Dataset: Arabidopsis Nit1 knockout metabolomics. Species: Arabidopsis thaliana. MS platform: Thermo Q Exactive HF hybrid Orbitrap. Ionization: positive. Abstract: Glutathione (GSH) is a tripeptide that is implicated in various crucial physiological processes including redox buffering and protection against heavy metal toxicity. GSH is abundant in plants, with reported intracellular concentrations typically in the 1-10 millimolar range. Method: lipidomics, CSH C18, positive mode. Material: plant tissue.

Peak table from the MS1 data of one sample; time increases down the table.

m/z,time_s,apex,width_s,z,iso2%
696.6486,619,6.3e5,4,-,-
1000.8507,620,5.0e6,3,1,25
845.7165,620,1.7e6,4,-,-
713.5645,620,1.6e6,5,1,-
692.7063,620,1.2e6,5,1,-
173.1604,620,1.1e6,4,2,-
675.6096,620,1.1e6,6,-,-
297.2582,620,9.3e5,3,-,-
692.6907,620,9.0e5,4,-,-
243.2112,620,8.6e5,4,-,-
1005.8050,620,7.1e5,4,1,-
173.4112,620,6.0e5,4,-,-
327.3049,620,6.0e5,5,1,-
796.7405,620,5.8e5,3,1,-
271.2425,620,5.4e5,6,-,-
847.7236,620,5.0e5,3,-,-
710.6822,620,1.0e6,6,1,-
808.5499,620,9.0e5,5,1,-
257.2267,620,8.6e5,5,-,-
149.1327,620,5.5e5,3,-,-
666.6190,621,1.0e6,3,1,-
369.3522,621,1.4e6,4,-,-
203.1797,621,1.3e6,5,1,-
191.1796,621,9.2e5,4,-,-
404.7786,621,7.4e5,5,2,-
217.1953,621,6.6e5,5,-,-
367.3366,621,6.5e5,5,-,-
177.1642,621,5.0e5,2,-,-
964.8132,621,4.9e5,3,1,-
214.1010,622,1.2e6,9,-,-
712.6100,623,4.5e6,5,1,-
150.0269,623,3.7e6,11,-,-
129.1025,623,5.7e5,79,-,-
132.1385,624,6.3e5,78,-,-
848.7721,624,5.2e6,4,1,21
853.7273,624,2.3e6,3,1,20
477.4465,625,2.5e6,4,1,8
755.6692,625,1.1e6,4,1,15
750.7135,625,1.8e6,4,1,16
324.2174,625,1.3e6,19,1,-
323.1971,625,5.1e5,10,-,-
874.7877,625,2.9e6,4,1,24
879.7430,625,1.3e6,4,1,20
413.2669,626,2.7e6,7,1,3
214.1019,627,1.5e6,9,-,-
920.8590,628,5.4e5,4,1,15
149.0205,628,6.8e5,3,-,-
711.6067,629,3.7e6,5,1,13
900.8032,629,3.4e6,8,1,19
905.7587,629,1.5e6,7,1,22
926.8188,629,1.2e6,5,-,-
931.7735,629,5.7e5,4,1,25
706.6511,630,4.1e6,4,1,15
299.2739,632,5.9e5,3,1,-
685.5909,632,5.1e6,4,1,12
694.6513,632,2.5e6,3,1,11
699.6065,632,1.4e6,5,1,12
203.1797,632,6.3e5,3,-,-
279.2321,632,5.5e5,3,1,-
724.6982,633,5.6e5,4,1,12
216.9231,634,7.8e5,19,-,-
414.2703,634,6.6e5,7,-,-
926.8192,635,2.2e6,4,1,22
880.7924,635,1.5e6,4,1,24
931.7744,635,8.6e5,3,1,23
317.1154,635,5.2e5,9,-,-
698.6829,636,1.0e6,5,1,16
795.7007,636,5.2e5,5,1,-
141.0006,637,4.3e6,9,-,-
214.1021,637,1.3e6,7,-,-
159.0306,637,8.8e5,34,-,-
160.0231,637,6.2e5,27,-,-
219.0479,637,8.9e5,144,-,-
790.7452,638,1.5e6,4,1,-
279.1740,638,5.3e5,8,-,-
752.7293,638,5.3e5,3,1,-
816.7610,638,2.4e6,3,1,21
782.7611,638,2.2e6,3,1,20
409.3836,638,2.1e6,3,1,-
788.7195,638,9.4e5,3,1,-
821.7156,638,7.2e5,3,1,-
279.1416,638,5.5e5,140,-,-
889.5486,639,5.1e5,4,2,-
1022.8920,639,4.7e6,3,1,24
847.7319,639,2.8e6,2,1,21
1027.8472,639,2.2e6,3,1,27
209.0812,639,1.6e6,3,1,-
787.7164,639,1.5e6,3,-,-
784.5501,639,1.5e6,4,1,17
749.6248,639,1.4e6,3,1,22
410.7787,639,1.3e6,5,2,-
392.7785,639,1.2e6,5,2,-
978.8504,639,1.2e6,3,1,26
395.3678,639,7.0e5,6,1,-
492.4055,639,6.0e5,17,-,-
820.5506,639,5.4e5,3,1,-
425.8021,639,5.0e5,6,2,-
463.4306,639,5.0e5,3,1,-
141.0006,641,4.5e6,11,-,-
214.0804,641,1.8e6,7,-,-
